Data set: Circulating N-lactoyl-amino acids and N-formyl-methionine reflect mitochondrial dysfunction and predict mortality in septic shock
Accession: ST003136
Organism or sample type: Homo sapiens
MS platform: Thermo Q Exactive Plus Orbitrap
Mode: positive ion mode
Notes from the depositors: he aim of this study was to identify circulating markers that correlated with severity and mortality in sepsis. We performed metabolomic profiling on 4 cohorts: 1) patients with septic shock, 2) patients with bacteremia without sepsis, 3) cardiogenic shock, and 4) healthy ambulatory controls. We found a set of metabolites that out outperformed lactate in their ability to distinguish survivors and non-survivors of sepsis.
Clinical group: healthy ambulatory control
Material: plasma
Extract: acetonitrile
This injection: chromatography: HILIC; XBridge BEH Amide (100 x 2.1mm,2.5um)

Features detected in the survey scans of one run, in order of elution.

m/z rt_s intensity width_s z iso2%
197.067 231 1.2e5 5 - -
444.222 231 9.5e4 8 - -
229.118 231 8.9e4 6 - -
408.179 231 8.4e4 14 - -
239.058 231 8.1e4 6 - -
231.134 231 7.6e4 6 - -
347.221 231 6.7e4 5 - -
105.001 231 6.7e4 6 - -
256.820 231 6.5e4 14 - -
144.044 231 6.1e4 5 - -
194.102 231 5.6e4 19 - -
315.080 231 5.3e4 10 - -
497.343 231 4.8e4 20 - -
312.155 231 4.4e4 13 - -
239.106 231 4.2e4 15 - -
450.176 231 4.1e4 6 - -
279.232 231 4.0e4 13 - -
364.142 231 3.9e4 22 - -
139.025 231 3.8e4 13 - -
258.818 231 3.5e4 15 - -
131.081 231 3.2e4 40 - -
522.355 231 2.9e4 11 - -
162.055 232 5.1e5 6 1 -
257.226 232 3.9e5 5 1 -
143.056 232 1.7e5 5 - -
300.057 232 1.5e5 6 - -
162.022 232 7.4e4 6 - -
269.088 232 5.9e4 6 - -
222.076 232 5.8e4 10 - -
360.069 232 4.5e4 5 - -
209.117 232 3.9e4 21 - -
250.988 232 3.4e4 13 - -
239.139 232 3.4e4 9 - -
322.106 232 3.0e4 5 - -
253.143 232 3.0e4 8 - -
137.046 233 4.5e5 10 - -
298.114 233 1.7e5 8 - -
166.072 233 1.3e5 9 - -
134.060 233 9.7e4 6 - -
245.096 233 7.9e4 6 - -
316.086 233 5.3e4 8 - -
535.287 233 4.2e4 5 - -
249.021 233 4.0e4 8 - -
217.097 233 3.9e4 5 - -
151.006 233 3.8e4 5 - -
170.081 235 5.1e5 8 1 -
173.128 235 3.4e5 14 1 -
220.129 235 2.6e5 6 - -
145.032 235 1.6e5 6 - -
149.081 235 1.0e5 6 - -
207.138 235 7.2e4 6 - -
185.067 235 6.0e4 5 - -
163.079 235 6.0e4 6 - -
275.201 235 5.5e4 5 - -
166.107 235 5.0e4 5 - -
310.165 235 5.0e4 6 - -
235.133 235 4.6e4 6 - -
142.061 235 4.3e4 43 - -
154.050 235 3.8e4 24 - -
288.092 235 3.8e4 5 - -
154.086 235 2.8e4 15 - -
171.063 236 8.4e5 8 1 -
82.945 236 2.9e5 15 - -
162.058 236 2.5e5 6 - -
237.087 236 2.1e5 5 - -
96.922 236 2.1e5 14 - -
155.045 236 2.0e5 5 - -
104.071 236 2.0e5 20 - -
134.027 236 1.5e5 8 - -
172.072 236 1.3e5 8 - -
89.035 236 1.0e5 15 - -
85.040 236 9.2e4 29 - -
270.134 236 8.9e4 13 - -
198.862 236 8.8e4 14 - -
196.865 236 8.0e4 14 - -
182.081 236 7.8e4 22 - -
112.896 236 6.7e4 14 - -
88.022 236 6.6e4 10 - -
138.906 236 6.5e4 14 - -
153.055 236 6.4e4 6 - -
291.119 236 5.5e4 6 - -
188.092 236 5.4e4 14 - -
254.824 236 5.3e4 13 - -
220.119 236 4.9e4 15 - -
223.108 236 4.5e4 5 - -
341.008 236 4.4e4 11 - -
140.903 236 4.0e4 11 - -
189.087 236 3.9e4 11 - -
246.098 236 3.9e4 6 - -
293.047 236 3.6e4 5 - -
716.024 236 3.4e4 11 - -
197.092 236 3.4e4 8 - -
314.779 236 3.4e4 13 - -
145.061 236 3.3e4 22 - -
362.764 236 3.1e4 9 - -
347.000 236 3.0e4 10 - -
304.805 236 3.0e4 9 - -
290.105 236 2.9e4 9 - -
80.948 237 7.2e5 14 - -
294.054 237 6.8e5 6 1 -
281.113 237 2.3e5 5 - -
125.071 237 1.5e5 55 - -
285.084 237 1.3e5 6 - -
270.170 237 9.8e4 10 - -
320.033 237 9.3e4 5 - -
98.919 237 7.2e4 14 - -
345.003 237 6.0e4 13 - -
186.891 237 5.5e4 10 - -
194.054 237 4.2e4 5 - -
213.065 237 4.0e4 5 - -
200.859 237 3.8e4 9 - -
196.097 237 3.3e4 17 - -
568.348 238 3.3e5 6 1 -
128.933 238 2.3e5 16 - -
158.027 238 1.5e5 6 - -
275.106 238 1.2e5 6 - -
287.100 238 9.2e4 15 - -
590.330 238 8.0e4 5 - -
183.069 238 7.7e4 6 - -
343.005 238 7.7e4 14 - -
130.930 238 7.3e4 20 - -
162.112 238 7.2e4 8 - -
217.082 238 6.9e4 8 - -
246.847 238 6.5e4 8 - -
208.118 238 6.4e4 6 - -
244.850 238 6.1e4 11 - -
224.074 238 6.1e4 8 - -
303.095 238 6.0e4 5 - -
313.100 238 5.6e4 8 - -
144.927 238 5.1e4 30 - -
238.071 238 4.8e4 5 - -
300.181 238 4.5e4 10 - -
188.888 238 3.8e4 9 - -
234.070 238 3.4e4 5 - -
117.066 238 3.1e4 39 - -
164.071 238 3.0e4 6 - -
124.087 240 4.7e5 61 - -
160.133 240 2.8e5 6 - -
75.055 240 1.9e5 79 - -
104.992 240 1.4e5 12 - -
176.038 240 1.2e5 7 - -
409.116 240 1.1e5 7 - -
234.876 240 7.9e4 11 - -
136.048 240 7.5e4 7 - -
297.088 240 5.1e4 5 - -
195.113 240 4.9e4 9 - -
236.873 240 4.4e4 16 - -
239.064 240 4.3e4 9 - -
216.077 240 4.0e4 6 - -
307.019 241 1.7e5 4 - -
73.076 241 1.5e5 7 - -
380.256 241 9.0e4 26 - -
212.103 241 8.3e4 7 - -
399.141 241 8.2e4 5 - -
181.097 241 7.1e4 9 - -
309.016 241 6.8e4 5 - -
409.149 241 6.1e4 6 - -
251.128 241 5.7e4 6 - -
115.087 241 3.6e4 28 - -
445.170 241 3.5e4 6 - -
421.123 241 3.2e4 6 - -
225.123 241 3.2e4 5 - -
88.112 241 3.0e4 5 - -
244.154 242 6.9e5 7 1 -
117.113 242 8.0e4 33 - -
199.001 242 5.0e4 15 - -
343.063 242 4.2e4 5 - -
130.065 243 6.9e5 5 1 -
157.076 243 4.7e5 7 - -
175.086 243 3.9e5 6 - -
265.035 243 2.1e5 8 - -
158.084 243 1.7e5 5 - -
701.203 243 1.6e5 6 - -
355.004 243 1.4e5 11 - -
462.196 243 1.3e5 8 - -
346.155 243 1.2e5 5 - -
173.071 243 1.1e5 7 - -
176.128 243 9.3e4 12 - -
190.097 243 9.0e4 11 - -
581.075 243 8.1e4 6 - -
206.095 245 6.2e5 7 - -
170.060 245 5.0e5 7 - -
431.168 245 3.8e5 6 - -
475.132 245 3.5e5 8 1 -
143.073 245 3.3e5 7 - -
120.075 245 3.0e5 7 - -
160.076 245 2.6e5 9 - -
117.057 245 2.6e5 8 - -
219.076 245 2.5e5 6 - -
218.092 245 2.5e5 8 - -
189.068 245 2.4e5 7 - -
221.092 245 2.2e5 6 - -
201.065 245 2.2e5 5 - -
142.065 245 1.9e5 7 - -
338.150 245 1.8e5 5 - -
115.054 245 1.8e5 7 - -
138.055 245 1.7e5 7 - -
77.038 245 1.6e5 6 - -
74.023 245 1.5e5 7 - -
467.152 245 1.4e5 8 - -
